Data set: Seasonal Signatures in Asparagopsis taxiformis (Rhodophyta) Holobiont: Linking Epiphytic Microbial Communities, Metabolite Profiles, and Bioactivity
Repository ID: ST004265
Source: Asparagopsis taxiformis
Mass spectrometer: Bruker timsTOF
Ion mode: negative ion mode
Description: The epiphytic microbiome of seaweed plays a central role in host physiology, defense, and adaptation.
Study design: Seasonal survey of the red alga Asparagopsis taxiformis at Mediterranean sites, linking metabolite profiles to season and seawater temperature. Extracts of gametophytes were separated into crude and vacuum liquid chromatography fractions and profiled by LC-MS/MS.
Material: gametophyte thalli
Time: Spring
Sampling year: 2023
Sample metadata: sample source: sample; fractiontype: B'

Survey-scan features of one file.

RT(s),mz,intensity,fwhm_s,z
816,367.8837,2.5e3,25,-
816,612.7983,2.1e3,35,-
817,440.8616,5.6e3,34,-
817,450.8408,1.5e3,21,-
817,450.8207,1.2e3,5,-
818,397.8607,1.8e3,27,-
820,347.8876,2.0e3,32,-
820,416.9002,1.5e3,35,-
821,144.9654,3.9e3,17,-
821,156.9435,1.9e3,50,-
821,118.9521,1.8e3,40,-
821,246.9432,1.5e3,33,-
822,299.0454,2.9e3,14,-
822,512.9811,1.9e3,6,-
822,472.9893,1.8e3,5,-
823,301.0527,4.1e3,10,-
823,407.0167,2.3e3,8,-
823,341.0460,1.6e3,6,-
824,182.9892,4.2e3,16,-
824,140.9785,4.0e3,40,-
824,343.0630,1.6e3,7,-
826,315.1587,5.5e3,6,-
826,461.1155,2.4e3,5,-
828,456.8357,2.5e3,41,-
828,166.9577,2.1e3,46,-
829,310.8786,4.0e3,40,-
829,184.9685,1.5e3,31,-
829,417.8590,1.4e3,7,-
830,506.8333,3.0e3,41,-
830,262.9088,1.5e3,9,-
831,204.9139,4.5e3,49,-
831,244.9066,3.6e3,47,-
833,392.8562,1.7e3,25,-
833,522.8076,1.5e3,18,-
834,209.1550,3.5e3,5,-
836,292.1927,5.6e3,5,-
836,265.1485,2.6e3,4,-
837,244.8755,2.0e3,33,-
837,328.1692,1.9e3,4,-
837,178.9035,1.4e3,20,-
838,206.1558,2.8e3,4,-
838,458.8287,1.3e3,20,-
839,171.1396,1.8e3,7,-
839,248.8956,1.3e3,11,-
841,311.1696,3.5e3,5,-
843,305.2165,3.9e3,7,-
844,325.1853,4.0e3,6,-
847,138.9419,1.1e3,8,-
849,339.2009,2.5e3,4,-
853,473.2843,3.1e3,4,-
853,443.1425,1.8e3,31,-
853,469.2401,1.8e3,43,-
855,138.9109,1.5e3,29,-
856,138.8757,1.9e3,22,-
856,367.1646,1.7e3,19,-
859,199.1708,3.2e3,9,-
860,351.3275,1.6e3,13,-
861,681.6248,1.7e3,40,-
861,327.1802,1.6e3,20,-
862,287.2237,2.0e3,69,-
863,366.1663,2.7e3,28,-
863,700.3259,2.3e3,40,-
863,419.1524,1.9e3,21,-
863,337.3123,1.8e3,15,-
863,781.5846,1.6e3,19,-
863,430.1622,1.3e3,19,-
863,520.3942,1.2e3,16,-
864,343.2678,1.6e3,17,-
864,617.4831,1.6e3,20,-
865,718.3163,2.7e3,47,-
865,467.2321,2.5e3,36,-
865,497.3417,1.8e3,30,-
865,172.8432,1.7e3,36,-
865,449.2951,1.7e3,23,-
865,221.0677,1.6e3,35,-
865,842.6103,1.5e3,6,-
865,331.2899,1.4e3,6,-
865,116.9628,1.4e3,38,-
865,717.6008,1.2e3,8,-
866,225.1865,3.7e3,5,-
867,467.2876,4.7e3,36,-
867,172.9583,2.5e3,39,-
867,312.2919,2.2e3,30,-
867,221.1549,1.3e3,10,-
868,533.4074,5.4e3,31,1
868,330.2919,5.4e3,33,-
868,533.3531,2.8e3,34,-
868,375.2944,2.6e3,29,-
868,686.3094,1.4e3,15,-
869,429.2485,3.2e3,43,-
869,390.3129,3.0e3,33,-
869,716.5972,2.4e3,38,-
869,156.9552,1.7e3,42,-
869,299.0459,1.1e3,8,-
870,519.3919,3.2e3,25,-
870,213.1866,2.3e3,7,-
870,605.4799,1.8e3,24,-
870,236.1058,1.3e3,7,-
871,453.2717,2.5e3,27,-
871,841.6057,2.3e3,41,-
872,445.2401,4.0e3,27,-
872,154.9479,2.5e3,43,-
872,641.5739,1.8e3,28,-
872,468.2897,1.7e3,27,-
872,701.5957,1.6e3,27,-
872,216.8333,1.5e3,13,-
872,815.5889,1.3e3,12,-
873,465.2253,1.5e3,25,-
874,489.2694,1.5e3,23,-
875,680.6211,2.9e3,51,-
875,261.0605,1.8e3,52,-
875,534.3549,1.5e3,17,-
875,718.5998,1.2e3,17,-
877,677.5507,1.9e3,29,-
877,119.9474,1.3e3,11,-
879,239.2021,2.9e3,8,-
881,134.8948,1.6e3,21,-
883,250.7544,3.5e3,25,-
884,296.7422,1.6e3,14,-
885,351.3278,2.0e3,19,-
886,248.8957,1.4e3,12,-
887,248.7562,1.3e3,13,-
891,354.8608,1.3e3,12,-
895,450.8340,1.3e3,7,-
